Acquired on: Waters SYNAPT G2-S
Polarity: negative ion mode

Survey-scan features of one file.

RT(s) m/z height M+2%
131 423.084 1.3e3 -
131 241.069 1.1e3 -
131 199.060 1.0e3 -
135 369.023 1.5e4 -
135 288.999 1.3e4 -
135 341.083 6.6e3 -
135 213.075 4.4e3 -
135 259.116 4.3e3 -
135 383.092 4.1e3 -
135 190.049 3.2e3 -
135 419.185 1.9e3 -
135 355.098 1.9e3 -
135 257.100 1.1e3 -
139 275.020 2.2e5 -
139 203.000 1.9e5 -
139 218.995 1.2e5 -
139 245.010 4.3e4 -
139 297.001 1.6e4 -
139 357.113 1.3e4 -
139 415.154 1.1e4 -
139 369.076 1.1e4 -
139 409.147 8.1e3 -
139 161.023 7.1e3 -
139 270.988 6.7e3 -
139 195.064 6.6e3 -
139 159.065 3.6e3 -
139 230.101 3.3e3 -
139 429.130 3.1e3 -
139 425.098 1.9e3 -
144 212.000 1.9e6 3
144 145.061 6.3e5 -
144 383.037 2.5e4 -
144 289.035 2.4e4 -
144 399.158 2.1e4 -
144 377.138 1.7e4 -
144 359.128 1.6e4 -
144 128.034 1.5e4 -
144 132.045 1.3e4 -
144 234.077 6.7e3 -
144 399.085 6.6e3 -
144 167.035 6.5e3 -
144 397.106 5.5e3 -
144 273.004 5.0e3 -
144 417.132 3.9e3 -
144 443.183 3.6e3 -
144 165.054 3.4e3 -
144 403.153 3.1e3 -
144 399.121 2.6e3 -
144 209.080 1.3e3 -
144 341.028 1.2e3 -
147 287.019 2.4e6 -
147 178.049 2.2e6 -
147 134.060 4.3e5 -
147 207.064 1.6e5 -
147 338.082 4.8e4 -
147 230.994 4.3e4 -
147 151.039 1.2e4 -
147 162.055 5.2e3 -
147 395.088 5.1e3 -
147 246.988 4.2e3 -
147 415.025 3.8e3 -
147 469.125 2.6e3 -
147 361.107 2.6e3 -
147 285.129 2.5e3 -
147 241.105 1.8e3 -
147 255.085 1.5e3 -
147 205.049 1.1e3 -
151 230.010 2.5e5 -
151 241.116 3.9e4 -
151 150.055 2.7e4 -
151 373.107 1.9e4 -
151 261.040 1.7e4 -
151 367.097 1.4e4 -
151 242.010 1.4e4 -
151 201.111 9.3e3 -
151 331.044 6.3e3 -
151 225.074 5.3e3 -
151 197.080 3.2e3 -
151 371.127 3.2e3 -
151 181.085 2.3e3 -
151 243.121 1.5e3 -
156 259.025 1.8e4 -
156 271.024 1.7e4 -
156 401.173 1.5e4 -
156 257.009 1.1e4 -
156 347.165 5.8e3 -
156 445.199 4.7e3 -
156 177.054 3.5e3 -
156 335.148 1.6e3 -
156 281.097 1.5e3 -
156 469.160 1.3e3 -
156 415.172 1.3e3 -
156 171.065 1.2e3 -
159 193.034 1.2e4 -
159 199.096 4.4e3 -
159 215.090 3.5e3 -
159 239.089 3.0e3 -
159 455.145 2.0e3 -
159 237.073 1.6e3 -
159 245.137 1.2e3 -
159 127.076 1.1e3 -
164 203.000 2.0e5 -
164 341.119 6.9e3 -
164 343.134 6.5e3 -
164 379.097 2.1e3 -
164 465.188 1.8e3 -
164 308.112 1.2e3 -
164 130.086 1.1e3 -
164 405.168 1.1e3 -
168 345.150 6.7e4 -
168 350.082 4.5e4 -
168 245.010 1.2e4 -
168 418.068 7.0e3 -
168 165.054 5.4e3 -
168 413.135 5.2e3 -
168 447.215 4.8e3 -
168 349.145 3.1e3 -
168 307.135 2.0e3 -
168 333.113 1.7e3 -
168 421.163 1.6e3 -
172 187.007 5.8e6 -
172 107.050 4.6e5 -
176 427.190 4.8e4 -
176 273.004 2.5e4 -
176 192.065 1.4e4 -
176 173.081 1.2e4 -
176 217.016 8.2e3 -
176 193.049 6.5e3 -
176 206.081 4.6e3 -
176 153.019 3.5e3 -
176 218.995 2.3e3 -
176 495.177 2.0e3 -
176 388.038 1.3e3 -
179 203.001 5.8e4 -
179 495.214 2.5e4 -
179 195.064 9.2e3 -
179 123.045 8.3e3 -
179 263.050 1.5e3 -
179 271.060 1.3e3 -
184 233.010 3.1e3 -
184 368.074 3.0e3 -
184 395.089 2.4e3 -
184 445.199 2.2e3 -
184 489.131 2.2e3 -
184 227.127 2.2e3 -
184 405.114 1.5e3 -
184 153.055 1.4e3 -
188 403.190 2.5e4 -
188 145.061 1.4e4 -
188 401.137 7.5e3 -
188 283.024 7.3e3 -
188 447.215 6.9e3 -
188 372.106 6.2e3 -
188 383.093 3.4e3 -
188 375.124 2.6e3 -
188 215.090 2.3e3 -
188 237.073 2.1e3 -
188 171.102 2.1e3 -
188 287.146 1.8e3 -
188 339.048 1.2e3 -
188 257.138 1.1e3 -
192 439.153 1.6e4 -
192 212.000 1.1e4 -
192 229.015 1.1e4 -
192 431.220 5.9e3 -
192 185.081 1.9e3 -
192 441.160 1.2e3 -
196 297.040 3.0e3 -
196 243.121 2.1e3 -
196 429.130 2.1e3 -
196 397.145 1.9e3 -
196 259.026 1.9e3 -
196 349.145 1.3e3 -
196 445.164 1.0e3 -
201 201.112 4.3e3 -
201 389.138 4.2e3 -
201 381.111 2.8e3 -
201 183.102 2.1e3 -
201 162.023 1.9e3 -
201 249.074 1.6e3 -
201 275.021 1.6e3 -
201 195.065 1.1e3 -
201 323.157 1.0e3 -
204 245.047 2.7e5 -
204 267.133 7.6e3 -
204 313.034 3.9e3 -
204 341.120 2.7e3 -
204 285.131 1.4e3 -
204 185.118 1.2e3 -
204 205.049 1.1e3 -
208 363.161 5.7e4 -
208 439.154 2.1e4 -
208 135.045 2.7e3 -
208 441.169 1.9e3 -
208 461.136 1.9e3 -
208 477.169 1.4e3 -
212 248.094 9.9e3 -
212 429.205 6.7e3 -
212 403.155 5.8e3 -
212 453.168 3.3e3 -
